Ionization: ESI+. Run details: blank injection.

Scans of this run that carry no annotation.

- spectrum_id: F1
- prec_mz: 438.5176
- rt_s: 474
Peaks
125.0627: 100
157.0887: 96
193.0877: 72
249.0617: 88
321.2756: 76
324.1591: 68
348.0994: 96
368.2038: 92
368.3112: 76
394.8814: 88
418.9230: 88
//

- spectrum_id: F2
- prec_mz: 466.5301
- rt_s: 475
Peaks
101.0569: 6
107.0830: 4
123.0327: 3
225.0397: 5
242.2753: 4
267.1004: 4
283.2650: 4
368.3459: 4
440.8373: 3
440.8725: 5
443.9918: 3
451.4196: 3
466.5352: 100
//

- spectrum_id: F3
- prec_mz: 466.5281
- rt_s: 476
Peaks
123.0401: 100
173.1367: 35
193.0661: 50
209.0784: 62
227.1196: 29
269.1192: 32
269.2033: 29
271.1331: 24
301.8023: 26
329.1349: 26
452.3707: 24
462.2357: 30
//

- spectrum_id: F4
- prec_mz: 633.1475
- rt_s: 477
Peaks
89.0591: 10
123.0413: 7
149.0403: 8
180.9871: 8
209.0317: 7
225.0438: 6
233.0783: 7
240.0670: 8
266.0249: 6
267.0038: 9
278.9214: 6
281.1400: 7
283.0513: 6
284.0490: 7
303.0253: 8
308.8181: 6
311.2908: 6
319.1243: 8
338.1991: 8
345.2187: 6
361.0258: 10
371.0953: 8
371.1219: 7
371.2823: 7
372.1127: 13
373.1065: 8
374.1010: 13
382.1934: 7
383.1143: 6
447.1201: 9
559.4498: 8
566.5250: 6
575.9044: 8
630.3663: 8
630.6595: 8
633.1512: 100
//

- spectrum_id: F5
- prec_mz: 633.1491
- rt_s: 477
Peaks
151.0398: 2
154.1145: 2
166.9475: 2
167.0551: 2
168.0496: 2
186.1218: 2
191.0009: 2
223.0621: 5
225.0604: 4
227.0430: 2
262.9479: 2
276.0855: 2
278.8125: 2
281.0505: 4
283.0490: 3
285.0504: 2
285.9996: 2
299.0760: 4
302.0538: 3
341.0236: 2
341.0431: 3
342.0284: 2
345.3230: 2
355.0710: 7
357.0670: 3
371.1039: 5
372.1015: 10
373.0991: 17
374.0948: 2
374.1385: 3
431.0853: 3
447.1218: 3
551.3478: 2
617.3021: 2
630.9752: 2
633.1492: 100
//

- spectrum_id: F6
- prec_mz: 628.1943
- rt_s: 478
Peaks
75.0424: 7
149.0419: 11
167.0491: 6
207.0304: 21
208.0337: 13
209.0092: 11
223.0609: 36
224.0625: 13
225.0461: 32
227.0405: 11
227.9285: 7
265.0190: 9
266.9955: 18
268.0018: 7
269.9798: 8
281.0543: 39
282.0521: 8
283.0554: 9
285.0070: 25
286.0146: 13
287.0104: 8
297.0860: 28
298.0791: 9
299.0619: 14
355.0687: 83
356.0747: 7
357.0800: 19
359.0296: 11
360.0316: 9
371.1010: 100
372.1009: 42
373.1065: 7
430.0620: 8
445.1207: 19
447.1147: 9
625.0323: 17
//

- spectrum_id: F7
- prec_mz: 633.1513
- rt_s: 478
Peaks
131.0721: 2
167.0529: 2
207.0324: 3
207.0971: 2
208.1349: 2
223.0716: 3
225.0606: 5
273.1099: 2
282.0553: 2
283.0486: 3
293.1702: 2
297.0883: 2
299.0758: 3
301.0666: 3
306.0190: 2
335.1294: 2
355.0693: 5
357.0706: 4
357.2152: 2
368.7137: 2
371.1017: 9
372.1135: 6
373.1012: 9
374.0685: 2
375.0718: 2
391.1062: 2
432.0634: 2
447.1195: 6
501.2963: 2
538.5594: 2
629.5672: 2
630.4432: 4
631.3148: 4
631.5382: 2
631.5898: 2
633.1537: 100
//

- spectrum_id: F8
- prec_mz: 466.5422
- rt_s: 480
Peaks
123.0374: 3
140.0889: 4
214.2520: 5
297.0105: 3
313.0486: 4
422.1296: 3
431.8093: 4
464.4985: 7
464.5355: 3
466.5353: 100
//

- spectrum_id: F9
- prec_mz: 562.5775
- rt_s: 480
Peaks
183.0638: 23
219.0858: 18
247.0896: 15
281.2943: 100
282.2952: 52
283.2850: 49
293.1652: 17
300.0095: 15
305.2163: 20
348.1076: 15
352.0261: 18
501.0681: 15
//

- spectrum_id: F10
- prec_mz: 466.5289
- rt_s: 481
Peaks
110.0678: 4
193.0705: 7
198.1817: 3
237.1076: 4
241.1967: 3
242.2739: 3
270.8601: 3
292.0416: 3
317.2709: 3
327.1765: 3
332.1436: 2
355.0443: 4
364.9725: 3
402.9651: 4
422.2204: 3
427.1884: 3
466.5338: 100
//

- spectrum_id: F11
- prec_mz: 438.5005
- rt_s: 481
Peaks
98.9829: 62
123.1182: 76
163.9153: 55
235.0359: 100
284.8141: 83
319.0735: 66
394.3081: 72
395.2215: 76
399.3630: 55
401.2798: 62
436.3813: 55
436.4191: 86
436.9227: 66
//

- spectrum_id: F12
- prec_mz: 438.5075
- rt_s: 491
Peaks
98.9859: 11
123.1167: 5
165.0899: 4
186.2367: 5
207.1008: 6
237.1062: 10
240.0653: 4
241.1812: 5
242.2828: 6
263.9972: 5
265.2474: 5
350.8584: 4
372.7993: 5
381.2376: 4
390.2502: 6
401.0313: 6
421.3904: 5
422.0705: 5
436.2738: 4
438.5059: 100
//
